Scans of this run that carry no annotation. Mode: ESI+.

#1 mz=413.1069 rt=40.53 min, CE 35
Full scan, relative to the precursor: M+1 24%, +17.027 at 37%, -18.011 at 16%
147.040 4
251.211 4
301.229 2
309.287 3
340.888 2
351.202 3
359.236 2
376.454 5
377.164 13
395.195 100

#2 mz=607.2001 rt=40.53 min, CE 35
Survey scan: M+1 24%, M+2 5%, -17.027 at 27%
213.018 8
230.962 33
248.874 24
373.137 7
375.130 19
391.184 18
392.321 9
393.080 75
394.063 8
408.924 48
410.340 36
410.996 100
412.120 10
426.961 24
570.247 23
587.867 18
588.679 74
589.417 26

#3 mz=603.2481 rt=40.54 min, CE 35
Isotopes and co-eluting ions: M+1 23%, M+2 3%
257.069 5
311.191 12
359.244 3
369.358 4
387.313 3
419.391 8
436.015 2
437.322 18
454.331 4
455.426 7
473.220 5
491.502 4
548.757 3
549.400 11
566.326 10
567.458 96
584.191 14
585.256 100

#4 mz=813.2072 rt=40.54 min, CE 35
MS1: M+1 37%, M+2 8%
271.093 79
272.204 12
433.136 94
434.212 21
519.194 11
565.208 18
566.310 4
595.185 12
596.227 4
637.297 8
651.284 10
663.268 3
681.262 100
682.226 27
727.159 12
769.275 4
781.534 8
795.357 4

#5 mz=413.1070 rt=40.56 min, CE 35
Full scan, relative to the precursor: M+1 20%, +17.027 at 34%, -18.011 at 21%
147.068 4
205.165 6
231.201 3
251.262 7
283.089 3
309.204 6
337.225 2
346.844 2
351.230 4
358.979 4
367.234 3
377.171 13
394.381 14
395.148 100
403.365 3

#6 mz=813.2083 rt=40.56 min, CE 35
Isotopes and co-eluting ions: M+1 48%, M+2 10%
271.098 75
317.249 7
359.239 3
433.252 100
475.056 2
519.265 10
547.171 3
565.255 36
595.264 14
637.374 9
651.307 10
663.307 5
681.308 100
727.260 13
769.233 7
781.534 5
795.299 8

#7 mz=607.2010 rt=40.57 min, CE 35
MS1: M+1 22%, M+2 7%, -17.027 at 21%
213.010 6
231.107 39
249.093 14
340.873 7
355.228 7
375.014 24
391.161 19
393.010 68
409.005 49
410.316 16
410.978 100
411.944 10
426.982 20
431.367 6
570.418 14
571.440 6
588.371 57
589.227 60

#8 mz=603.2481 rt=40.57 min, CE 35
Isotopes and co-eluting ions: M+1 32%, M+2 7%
257.253 5
310.207 3
311.159 9
361.261 3
387.253 4
419.443 9
437.387 17
454.458 3
455.381 10
472.384 3
548.384 3
549.445 14
566.650 17
567.444 83
580.491 3
584.597 27
585.392 100
591.610 6

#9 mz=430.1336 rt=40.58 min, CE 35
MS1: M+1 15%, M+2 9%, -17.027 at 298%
146.968 3
307.346 6
359.033 3
377.142 15
395.104 100
411.360 9
412.177 5
412.867 56

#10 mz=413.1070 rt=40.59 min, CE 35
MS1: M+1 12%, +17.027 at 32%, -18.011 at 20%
147.104 3
205.193 6
251.151 4
289.028 2
309.260 3
347.297 2
351.312 5
359.193 5
377.324 15
380.344 2
395.036 100
395.821 2
403.226 2

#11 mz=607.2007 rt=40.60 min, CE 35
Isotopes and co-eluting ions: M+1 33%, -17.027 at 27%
212.986 8
231.127 44
248.782 21
341.036 9
357.116 11
374.927 25
391.115 21
392.951 100
408.374 13
409.095 49
410.081 11
410.885 83
426.932 32
467.303 8
570.511 16
571.367 11
588.562 69
589.395 24

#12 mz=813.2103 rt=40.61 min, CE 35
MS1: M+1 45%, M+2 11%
271.101 72
317.176 15
359.243 4
433.157 87
519.223 11
547.141 5
565.218 88
595.111 14
607.243 6
637.269 7
651.225 17
681.209 100
727.252 15
769.398 5
776.972 6
781.423 3
794.794 5
795.485 6

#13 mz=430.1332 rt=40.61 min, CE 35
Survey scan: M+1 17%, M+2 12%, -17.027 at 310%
147.020 3
307.285 5
359.234 3
376.684 2
377.301 13
395.036 100
411.294 11
412.845 59

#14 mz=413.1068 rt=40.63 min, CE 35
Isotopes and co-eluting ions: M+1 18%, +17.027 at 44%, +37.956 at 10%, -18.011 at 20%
146.911 4
205.114 10
251.214 4
271.107 4
301.295 3
309.242 4
351.174 5
370.285 2
377.195 12
394.444 21
395.187 100
404.097 3

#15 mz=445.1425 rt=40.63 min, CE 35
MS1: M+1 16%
161.077 6
193.101 21
235.058 3
252.254 12
253.079 100
427.260 2

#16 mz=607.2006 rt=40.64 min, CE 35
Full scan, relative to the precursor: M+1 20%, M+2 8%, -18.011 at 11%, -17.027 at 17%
231.041 27
248.737 23
341.385 8
374.919 19
375.754 5
391.135 12
392.854 70
409.076 19
410.347 14
410.962 100
427.225 7
431.186 6
440.875 7
467.369 6
535.321 8
571.280 20
588.440 63
589.326 39

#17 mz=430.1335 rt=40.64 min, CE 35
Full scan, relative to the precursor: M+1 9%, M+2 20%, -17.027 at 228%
146.998 3
307.228 6
359.108 4
377.182 14
395.068 100
411.277 8
412.793 50

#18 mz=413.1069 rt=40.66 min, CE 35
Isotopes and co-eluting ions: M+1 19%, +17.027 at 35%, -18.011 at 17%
147.142 2
205.169 8
251.298 3
283.304 2
301.317 2
309.348 2
325.168 2
327.257 2
346.080 4
346.927 3
351.301 8
377.268 11
385.208 2
395.115 100
403.462 3

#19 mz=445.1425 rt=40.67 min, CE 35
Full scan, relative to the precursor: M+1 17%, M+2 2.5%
161.080 7
193.014 17
235.097 3
252.061 7
253.110 100
427.343 2

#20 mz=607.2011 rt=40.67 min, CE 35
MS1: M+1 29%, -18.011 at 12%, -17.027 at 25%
230.866 27
249.043 28
374.451 23
375.069 17
391.312 14
393.009 79
409.167 41
410.221 22
410.956 68
426.797 32
431.324 39
459.306 26
467.272 36
541.344 14
570.463 29
571.438 16
588.554 79
589.305 100

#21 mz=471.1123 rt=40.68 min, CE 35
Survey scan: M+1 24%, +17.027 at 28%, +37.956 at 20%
223.048 100
230.957 5
304.067 3
309.151 3
385.264 2
425.322 2
427.309 19
435.221 9
452.653 9
453.426 11
461.495 3

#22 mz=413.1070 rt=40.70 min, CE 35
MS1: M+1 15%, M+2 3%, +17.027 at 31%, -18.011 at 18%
146.998 5
205.089 14
248.928 3
251.188 6
271.219 4
291.302 3
308.273 2
309.311 3
325.323 4
346.287 4
347.323 3
351.196 8
358.891 4
367.252 2
377.176 15
395.326 100
403.421 3

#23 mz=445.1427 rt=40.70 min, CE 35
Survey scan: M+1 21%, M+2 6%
161.132 6
193.116 16
235.114 3
252.104 9
253.079 100
427.334 2

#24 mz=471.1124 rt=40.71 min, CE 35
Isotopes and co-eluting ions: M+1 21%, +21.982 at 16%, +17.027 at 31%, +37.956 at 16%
208.039 2
223.116 100
231.072 5
309.137 2
339.192 2
385.321 2
427.314 27
435.274 2
452.346 4
453.379 8

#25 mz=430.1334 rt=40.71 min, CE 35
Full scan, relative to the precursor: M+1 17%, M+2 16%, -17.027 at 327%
147.040 3
307.252 4
359.051 4
377.188 15
393.987 5
395.069 100
411.311 8
412.313 11
413.004 50

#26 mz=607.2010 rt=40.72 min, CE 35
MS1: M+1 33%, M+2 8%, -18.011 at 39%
248.901 19
341.093 12
359.164 12
374.995 13
392.884 24
409.039 18
410.785 61
427.129 13
431.303 32
441.510 11
445.162 32
459.397 22
467.246 45
563.506 15
570.711 28
588.391 94
589.400 100
597.570 20

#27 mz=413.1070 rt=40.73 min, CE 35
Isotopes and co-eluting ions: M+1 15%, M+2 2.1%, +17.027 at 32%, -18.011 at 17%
146.984 3
205.075 12
251.188 2
271.061 4
301.121 3
309.244 3
346.347 5
351.362 9
367.165 3
377.194 15
395.282 100
403.270 3

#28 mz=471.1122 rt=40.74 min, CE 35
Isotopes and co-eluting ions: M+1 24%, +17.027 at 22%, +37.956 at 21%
223.152 100
230.987 4
309.281 3
339.102 3
385.320 4
427.217 22
435.062 5
452.500 7
453.351 8

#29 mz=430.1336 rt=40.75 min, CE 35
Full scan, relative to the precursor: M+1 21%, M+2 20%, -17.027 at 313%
147.100 5
307.273 8
359.090 4
377.056 18
395.241 100
411.288 12
412.287 11
413.019 66

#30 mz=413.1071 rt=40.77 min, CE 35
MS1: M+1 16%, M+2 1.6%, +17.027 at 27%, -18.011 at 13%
147.023 4
164.967 2
205.063 11
233.204 2
251.014 4
271.198 6
301.192 2
309.162 3
316.335 2
325.238 6
346.322 7
351.254 9
359.144 3
367.217 3
377.146 13
395.197 100
403.315 2
404.172 2

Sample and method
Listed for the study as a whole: Petroselinum crispum, blank sample
Acquired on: LTQ-FT (Thermo Fisher Scientific)
Sample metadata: cultivar: Paramount; tissue: root; organism: Petroselinum crispum
Project: LC-MS analysis of parsley
